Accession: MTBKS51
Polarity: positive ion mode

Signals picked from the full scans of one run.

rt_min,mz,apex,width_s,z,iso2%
15.33,111.280,5.0e1,30,-,-
15.33,658.627,3.6e1,6,-,-
15.33,354.938,3.3e1,8,-,-
15.33,117.961,3.2e1,21,-,-
15.34,512.414,8.9e1,14,-,-
15.34,284.909,7.5e1,6,-,-
15.34,544.488,7.4e1,5,-,-
15.34,483.471,7.2e1,11,-,-
15.34,158.970,4.4e1,8,-,-
15.34,385.282,4.1e1,5,-,-
15.34,595.608,4.0e1,5,-,-
15.34,678.269,3.6e1,5,-,-
15.35,371.100,8.6e1,4,-,-
15.35,115.967,7.7e1,42,-,-
15.35,529.431,7.2e1,3,-,-
15.35,391.291,5.7e1,4,-,-
15.35,575.532,5.0e1,6,-,-
15.35,241.886,5.0e1,3,-,-
15.35,511.395,4.7e1,7,-,-
15.35,393.318,3.9e1,4,-,-
15.35,647.620,3.2e1,3,-,-
15.36,593.280,8.9e1,7,1,-
15.36,568.198,4.4e1,5,-,-
15.36,167.987,3.9e1,16,-,-
15.36,425.379,3.9e1,4,-,-
15.36,546.498,1.0e2,4,-,-
15.36,558.503,8.1e1,3,-,-
15.36,549.510,7.8e1,6,-,-
15.36,588.552,7.1e1,8,-,-
15.36,511.502,6.7e1,6,-,-
15.36,411.356,5.7e1,25,-,-
15.36,568.582,5.6e1,6,-,-
15.36,513.419,5.1e1,4,-,-
15.36,286.910,4.6e1,7,-,-
15.36,554.174,4.5e1,6,-,-
15.36,644.492,4.0e1,11,-,-
15.36,114.017,3.3e1,37,-,-
15.37,556.454,9.6e1,3,-,-
15.37,600.500,9.1e1,5,-,-
15.37,580.578,8.7e1,5,1,-
15.37,540.449,8.1e1,16,-,-
15.37,594.582,7.9e1,4,-,-
15.37,559.501,5.4e1,6,-,-
15.37,591.552,5.3e1,6,-,-
15.37,516.464,5.3e1,4,-,-
15.37,409.352,4.6e1,3,-,-
15.37,474.396,4.5e1,5,-,-
15.37,437.380,4.5e1,6,-,-
15.37,637.635,4.2e1,4,-,-
15.37,273.170,3.7e1,10,-,-
15.38,542.443,9.6e1,7,-,-
15.38,498.502,8.6e1,15,-,-
15.38,598.506,6.6e1,7,-,-
15.38,526.528,5.7e1,3,-,-
15.38,456.461,5.2e1,6,-,-
15.38,660.645,4.4e1,11,-,-
15.38,649.637,3.5e1,6,-,-
15.38,663.475,3.2e1,6,-,-
15.39,566.556,9.6e1,7,-,-
15.39,484.485,7.5e1,11,-,-
15.39,527.441,5.8e1,14,-,-
15.39,451.398,5.1e1,16,-,-
15.39,156.996,4.4e1,6,-,-
15.39,609.610,4.3e1,3,-,-
15.39,349.290,3.7e1,7,-,-
15.39,744.586,3.6e1,7,-,-
15.39,138.986,3.4e1,4,-,-
15.40,584.495,9.3e1,4,-,-
15.40,658.522,8.6e1,4,1,-
15.40,464.419,7.5e1,13,-,-
15.40,496.414,6.9e1,4,-,-
15.40,145.958,6.5e1,7,-,-
15.40,505.451,6.0e1,3,-,-
15.40,585.498,5.9e1,5,-,-
15.40,469.451,5.0e1,5,-,-
15.40,457.346,4.8e1,19,-,-
15.40,646.624,4.6e1,3,-,-
15.40,662.662,4.3e1,12,-,-
15.40,595.594,3.8e1,6,-,-
15.40,751.526,3.6e1,9,-,-
15.41,424.364,8.9e1,10,-,-
15.41,533.481,8.2e1,11,-,-
15.41,396.337,8.0e1,14,-,-
15.41,574.523,7.8e1,10,-,-
15.41,516.451,6.4e1,8,-,-
15.41,624.630,6.0e1,4,-,-
15.41,700.572,5.1e1,3,-,-
15.41,716.556,4.5e1,7,-,-
15.41,652.669,3.9e1,7,-,-
15.41,341.914,3.6e1,5,-,-
15.41,633.613,3.5e1,13,-,-
15.42,702.544,9.2e1,24,1,-
15.42,604.581,8.0e1,10,-,-
15.42,490.437,7.1e1,5,-,-
15.42,561.510,6.6e1,6,-,-
15.42,616.456,3.9e1,4,-,-
15.42,399.303,3.7e1,5,-,-
15.42,471.466,3.3e1,3,-,-
15.42,602.561,8.4e1,8,-,-
15.42,547.495,6.7e1,8,-,-
15.42,543.447,5.9e1,5,-,-
15.42,475.392,5.6e1,6,-,-
15.42,286.907,5.1e1,10,-,-
15.42,241.883,5.0e1,4,-,-
15.42,483.476,4.8e1,2,-,-
15.42,415.308,4.6e1,4,-,-
15.42,513.520,3.9e1,11,-,-
15.42,428.414,3.8e1,9,-,-
15.42,645.616,3.3e1,4,-,-
15.43,576.549,1.0e2,4,-,-
15.43,590.560,9.0e1,14,-,-
15.43,445.325,8.4e1,8,-,-
15.43,487.378,7.6e1,10,-,-
15.43,622.626,6.9e1,20,-,-
15.43,479.424,6.8e1,10,-,-
15.43,565.547,6.6e1,12,-,-
15.43,165.992,6.5e1,43,-,-
15.43,502.428,5.8e1,8,-,-
15.43,591.563,5.7e1,4,-,-
15.43,282.280,4.1e1,11,-,-
15.43,619.589,4.0e1,5,-,-
15.43,371.273,3.9e1,6,-,-
15.44,558.503,8.8e1,10,-,-
15.44,498.498,8.4e1,4,-,-
15.44,527.428,5.9e1,8,-,-
15.44,674.647,4.5e1,4,-,-
15.44,599.516,4.4e1,6,-,-
15.45,620.612,8.1e1,12,-,-
15.45,436.385,5.8e1,11,-,-
15.45,459.342,5.7e1,5,-,-
15.45,454.439,5.7e1,9,-,-
15.45,450.394,5.4e1,4,-,-
15.45,541.436,4.7e1,8,-,-
15.45,630.600,4.6e1,4,-,-
15.45,610.522,4.0e1,5,-,-
15.45,363.284,3.9e1,4,-,-
15.45,434.373,3.7e1,3,-,-
15.45,338.341,3.6e1,16,-,-
15.46,422.370,7.9e1,19,-,-
15.46,483.472,7.7e1,4,-,-
15.46,521.490,7.1e1,4,-,-
15.46,648.650,6.2e1,6,-,-
15.46,634.626,6.2e1,4,-,-
15.46,408.365,5.9e1,11,-,-
15.46,421.358,5.5e1,5,-,-
15.46,453.411,5.4e1,4,-,-
15.46,453.789,5.3e1,19,-,-
15.46,603.559,4.7e1,5,-,-
15.46,426.396,3.9e1,4,-,-
15.46,156.992,3.6e1,11,-,-
15.47,578.563,1.1e2,12,-,-
15.47,498.403,8.6e1,25,-,-
15.47,491.434,6.1e1,13,-,-
15.47,447.363,4.7e1,3,-,-
15.47,533.375,4.6e1,3,-,-
15.47,617.582,4.0e1,3,-,-
15.47,439.384,6.0e1,5,-,-
15.47,605.579,4.9e1,6,-,-
15.47,434.361,3.6e1,5,-,-
15.48,576.542,9.7e1,4,-,-
15.48,646.631,5.8e1,5,-,-
15.49,529.431,8.3e1,15,-,-
15.49,465.400,6.9e1,4,-,-
15.49,582.593,6.3e1,15,-,-
15.49,568.580,5.8e1,5,-,-
15.49,245.880,5.5e1,20,-,-
15.49,663.449,3.6e1,4,-,-
15.50,452.404,1.1e2,55,-,-
15.50,698.638,4.0e1,5,-,-
15.50,678.255,3.8e1,4,-,-
15.51,563.527,7.5e1,8,-,-
15.51,554.563,7.0e1,3,-,-
15.51,579.560,5.7e1,3,-,-
15.51,474.397,4.1e1,9,-,-
15.51,760.581,4.1e1,7,-,-
15.51,511.404,3.3e1,4,-,-
15.52,438.386,1.1e2,15,-,-
15.52,423.351,7.6e1,10,-,-
15.52,379.309,7.0e1,9,-,-
15.52,557.464,6.3e1,9,-,-
15.52,435.367,6.1e1,13,-,-
15.52,790.594,4.6e1,8,-,-
15.52,672.522,4.4e1,6,-,-
15.53,271.276,1.1e2,8,-,-
15.53,504.452,9.2e1,8,-,-
15.53,606.594,8.0e1,10,-,-
15.53,634.626,8.0e1,2,-,-
15.53,484.484,7.7e1,5,-,-
15.53,702.532,7.2e1,6,-,-
15.53,517.447,6.4e1,9,-,-
15.53,459.356,5.8e1,5,-,-
15.53,605.573,4.7e1,4,-,-
15.53,302.897,4.0e1,11,-,-
15.53,523.498,1.0e2,13,-,-
15.53,578.570,9.4e1,4,-,-
15.53,620.609,9.3e1,9,-,-
15.53,485.389,8.2e1,8,-,-
15.53,401.288,7.9e1,10,-,-
15.53,380.330,7.3e1,19,-,-
15.53,543.459,6.8e1,7,-,-
15.53,421.350,6.0e1,10,-,-
15.53,513.416,5.2e1,6,-,-
15.53,660.650,5.1e1,5,-,-
15.53,670.590,4.9e1,4,-,-
15.54,518.473,1.0e2,4,-,-
15.54,608.607,8.8e1,15,-,-
15.54,335.278,8.5e1,19,-,-
15.54,491.430,6.5e1,6,-,-
15.54,479.435,6.4e1,3,-,-
15.54,465.406,5.7e1,2,-,-
15.54,158.965,4.9e1,14,-,-
15.54,629.583,4.1e1,3,-,-
15.54,621.621,3.4e1,5,-,-
15.55,594.591,9.4e1,11,-,-
15.55,533.478,8.5e1,6,-,-
15.55,142.990,6.3e1,10,-,-
15.55,559.495,6.2e1,5,-,-
15.55,475.400,6.0e1,9,-,-
15.55,457.352,4.7e1,5,-,-
15.55,428.407,4.1e1,4,-,-
15.55,426.402,3.9e1,7,-,-
15.55,686.647,3.7e1,5,-,-
15.55,434.373,3.6e1,7,-,-
15.55,751.528,3.5e1,11,-,-
15.56,478.434,9.0e1,14,-,-
15.56,565.547,7.5e1,5,-,-
15.56,464.413,7.1e1,12,-,-
15.56,586.539,6.0e1,5,-,-
15.56,553.552,6.0e1,7,-,-
15.56,545.486,6.0e1,10,-,-
15.56,354.285,4.9e1,5,-,-
15.56,377.317,3.7e1,6,-,-
15.56,663.674,3.4e1,4,-,-
15.56,705.511,3.2e1,5,-,-
15.57,482.399,9.1e1,5,-,-
15.57,530.469,8.8e1,7,-,-
15.57,409.359,5.0e1,10,-,-
15.57,658.635,3.9e1,12,-,-
15.58,448.386,4.9e1,7,-,-
15.58,363.284,4.5e1,4,-,-
15.58,302.901,3.9e1,4,-,-
15.58,747.571,3.8e1,24,-,-
15.58,485.493,3.7e1,14,-,-
15.58,509.486,9.8e1,21,-,-
15.58,537.518,9.7e1,11,-,-
15.58,470.469,8.5e1,23,1,-
15.58,610.620,7.3e1,19,-,-
15.58,539.533,7.0e1,7,-,-
15.58,145.957,6.8e1,14,-,-
15.58,603.552,5.4e1,2,-,-
15.58,494.803,4.7e1,5,-,-
15.58,678.680,4.4e1,5,-,-
15.58,514.532,4.3e1,7,-,-
15.58,393.317,4.2e1,16,-,-
15.59,580.579,1.2e2,6,-,-
15.59,512.514,1.0e2,9,-,-
15.59,568.586,7.4e1,5,-,-
15.59,519.463,7.1e1,9,-,-
15.59,561.516,6.9e1,7,-,-
15.59,113.967,6.5e1,19,-,-
15.59,540.446,6.5e1,18,-,-
15.59,459.350,5.4e1,3,-,-
15.59,624.637,5.4e1,3,-,-
15.59,394.346,5.0e1,6,-,-
15.59,595.597,4.9e1,7,-,-
15.59,503.431,4.7e1,4,-,-
15.59,415.297,4.1e1,4,-,-
15.59,174.963,3.9e1,11,-,-
15.59,412.376,3.6e1,5,-,-
15.59,472.488,3.6e1,4,-,-
15.60,618.584,9.6e1,4,-,-
15.60,511.506,7.8e1,11,-,-
15.60,525.518,7.7e1,10,-,-
15.60,449.382,6.6e1,8,-,-
15.60,527.433,6.4e1,9,-,-
15.60,437.373,5.9e1,11,-,-
15.60,425.373,5.8e1,9,-,-
15.60,421.360,5.3e1,4,-,-
15.60,486.386,4.3e1,7,-,-
15.60,409.342,4.1e1,9,-,-
15.61,454.381,9.5e1,5,-,-
15.61,436.384,7.2e1,8,-,-
15.61,499.401,5.9e1,15,-,-
15.61,353.292,4.1e1,9,-,-
15.62,466.421,1.1e2,12,-,-
15.62,424.370,1.0e2,14,-,-
15.62,558.497,8.8e1,2,-,-
15.62,608.614,8.0e1,4,-,-
15.62,565.541,7.4e1,4,-,-
15.62,451.401,6.6e1,5,-,-
15.62,559.503,6.5e1,11,-,-
15.62,554.452,6.3e1,4,-,-
15.62,660.633,5.5e1,3,-,-
15.62,703.543,4.6e1,11,-,-
15.62,393.325,4.1e1,5,-,-
15.62,688.676,3.9e1,13,-,-
15.62,241.884,3.3e1,3,-,-
15.63,526.536,1.0e2,15,-,-
15.63,592.579,9.8e1,22,-,-
15.63,497.486,7.2e1,6,-,-
15.63,470.464,6.8e1,3,-,-
15.63,490.439,6.7e1,15,-,-
15.63,451.386,6.3e1,5,-,-
15.63,477.416,6.0e1,29,-,-
15.63,619.452,5.6e1,5,-,-
15.63,607.597,5.2e1,10,-,-
15.63,528.552,3.5e1,4,-,-
15.64,410.350,1.2e2,9,-,-
15.64,512.415,9.4e1,15,-,-
15.64,505.446,7.2e1,11,-,-
15.64,463.393,6.4e1,14,-,-
15.64,623.606,5.4e1,3,-,-
15.64,446.356,4.9e1,5,-,-
15.64,186.980,1.1e2,26,-,-
15.64,544.487,8.8e1,16,-,-
15.64,636.636,7.1e1,20,-,-
15.64,479.429,6.6e1,6,-,-
15.64,502.429,6.2e1,11,-,-
15.64,435.360,6.1e1,13,-,-
15.64,650.651,6.1e1,10,-,-
15.64,676.664,5.2e1,5,-,-
15.64,286.910,4.4e1,3,-,-
15.64,407.339,4.3e1,14,-,-
15.64,654.599,4.1e1,7,-,-
15.65,542.441,9.5e1,9,-,-
15.65,445.328,9.2e1,13,-,-
15.65,487.372,9.0e1,4,-,-
15.65,511.498,8.5e1,10,-,-
15.65,571.466,8.1e1,3,-,-
15.65,638.652,7.2e1,5,-,-
15.65,557.476,7.0e1,5,-,-
15.65,603.560,6.0e1,3,-,-
15.65,503.417,5.7e1,3,-,-
15.65,664.671,5.5e1,10,-,-
15.65,514.428,5.2e1,6,-,-
15.65,428.410,3.3e1,4,-,-
15.65,420.353,3.2e1,6,-,-
15.66,518.469,1.1e2,3,-,-
15.66,544.476,8.8e1,6,-,-
15.66,591.567,7.3e1,14,-,-
15.66,391.289,5.7e1,3,-,-
15.66,605.588,5.2e1,5,-,-
15.66,471.366,4.5e1,6,-,-
15.66,647.615,3.9e1,3,-,-
15.66,541.558,3.7e1,5,-,-
15.66,351.269,3.6e1,7,-,-
15.66,542.560,3.3e1,4,-,-
15.67,468.454,8.7e1,3,-,-
15.67,465.401,8.5e1,7,-,-
15.67,622.625,8.5e1,13,-,-
15.67,380.328,7.8e1,16,-,-
15.67,443.337,7.4e1,28,-,-
15.67,543.445,6.5e1,6,-,-
15.67,670.593,6.3e1,6,-,-
15.67,623.508,3.6e1,7,-,-
15.68,563.534,1.1e2,18,-,-
15.68,498.502,1.0e2,38,-,-
15.68,507.468,8.6e1,15,-,-
15.68,449.377,8.5e1,10,-,-
15.68,618.593,8.4e1,27,-,-
15.68,609.600,4.9e1,5,-,-
15.68,291.256,4.5e1,3,-,-
15.68,368.309,4.2e1,4,-,-
15.68,575.408,3.8e1,5,-,-
15.68,406.337,3.4e1,7,-,-
15.69,482.470,9.9e1,4,-,-
15.69,525.512,9.3e1,5,-,-
15.69,571.477,9.1e1,5,-,-
15.69,565.550,8.1e1,4,-,-
15.69,561.511,7.5e1,3,-,-
15.69,475.395,6.2e1,7,-,-
15.69,450.393,5.6e1,9,-,-
15.69,649.646,4.2e1,5,-,-
15.69,532.483,1.2e2,57,-,-
15.69,579.563,6.4e1,3,-,-
15.69,616.463,6.1e1,13,-,-
15.69,514.523,4.3e1,3,-,-
15.69,282.276,3.7e1,7,-,-
15.69,686.671,3.3e1,4,-,-
15.70,529.435,9.0e1,7,-,-
15.70,589.551,7.1e1,11,-,-
15.70,384.351,5.6e1,6,-,-
15.70,555.450,5.0e1,13,-,-
15.70,286.905,4.4e1,9,-,-
15.70,651.661,4.4e1,6,-,-
15.70,349.285,3.7e1,5,-,-
15.71,547.496,9.6e1,21,-,-
15.71,558.498,9.2e1,16,-,-
15.71,634.615,8.5e1,4,-,-
15.71,408.356,6.1e1,4,-,-
15.71,473.375,5.5e1,7,-,-
15.71,774.592,3.3e1,4,-,-
15.72,580.580,1.2e2,7,-,-
15.72,592.576,1.1e2,7,-,-
15.72,537.512,1.1e2,6,-,-
15.72,596.608,8.1e1,12,1,-
15.72,481.444,7.7e1,7,-,-
15.72,646.629,7.2e1,15,-,-
15.72,603.569,6.1e1,4,-,-
15.72,142.993,6.0e1,24,-,-
